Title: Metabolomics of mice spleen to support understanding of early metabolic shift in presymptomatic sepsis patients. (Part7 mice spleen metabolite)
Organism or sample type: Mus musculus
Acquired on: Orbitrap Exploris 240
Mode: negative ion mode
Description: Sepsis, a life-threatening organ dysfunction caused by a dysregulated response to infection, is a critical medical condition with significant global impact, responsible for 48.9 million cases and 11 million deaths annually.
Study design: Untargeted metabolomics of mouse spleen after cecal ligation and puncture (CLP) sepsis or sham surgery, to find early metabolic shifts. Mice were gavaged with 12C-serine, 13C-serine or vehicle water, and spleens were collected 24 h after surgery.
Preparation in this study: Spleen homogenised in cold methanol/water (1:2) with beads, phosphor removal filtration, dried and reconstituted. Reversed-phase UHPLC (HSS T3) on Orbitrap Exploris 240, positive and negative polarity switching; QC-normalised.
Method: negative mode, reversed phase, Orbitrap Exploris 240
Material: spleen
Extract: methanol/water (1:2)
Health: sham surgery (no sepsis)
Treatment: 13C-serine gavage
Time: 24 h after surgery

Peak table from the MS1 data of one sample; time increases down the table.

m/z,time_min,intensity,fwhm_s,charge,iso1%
346.054,8.12,8.1e4,4,-,-
102.933,8.12,7.7e4,5,-,-
249.153,8.12,4.4e4,3,-,-
669.749,8.12,3.6e4,20,-,-
219.950,8.16,8.6e4,5,-,-
218.952,8.16,3.9e4,13,-,-
348.839,8.16,3.7e4,22,-,-
343.893,8.16,3.6e4,7,-,-
530.866,8.17,7.3e4,83,-,-
544.818,8.17,4.2e4,61,-,-
147.942,8.18,3.8e4,69,-,-
406.862,8.18,3.6e4,15,-,-
190.933,8.19,5.6e4,15,-,-
582.881,8.19,4.4e4,61,-,-
295.137,8.20,4.8e4,8,-,-
519.778,8.20,4.0e4,40,-,-
790.696,8.20,3.7e4,7,-,-
462.805,8.21,8.7e4,105,-,-
676.797,8.21,7.4e4,69,-,-
432.064,8.21,4.1e4,4,-,-
738.767,8.22,5.9e4,40,-,-
294.954,8.22,5.1e4,69,-,-
437.222,8.22,4.1e4,7,-,-
386.859,8.22,3.8e4,6,-,-
339.807,8.23,5.5e4,38,-,-
508.875,8.23,5.1e4,43,-,-
219.845,8.23,4.9e4,63,-,-
507.876,8.23,3.5e4,24,-,-
223.901,8.24,1.0e5,22,-,-
219.951,8.24,8.9e4,5,-,-
257.919,8.24,3.9e4,30,-,-
199.900,8.24,3.8e4,68,-,-
230.843,8.27,1.1e5,41,-,-
233.861,8.27,8.4e4,57,-,-
171.947,8.27,4.2e4,41,-,-
470.979,8.28,1.5e5,3,-,-
161.850,8.28,1.1e5,54,-,-
456.006,8.28,9.4e4,3,-,-
226.900,8.28,7.5e4,58,-,-
523.775,8.28,6.5e4,19,-,-
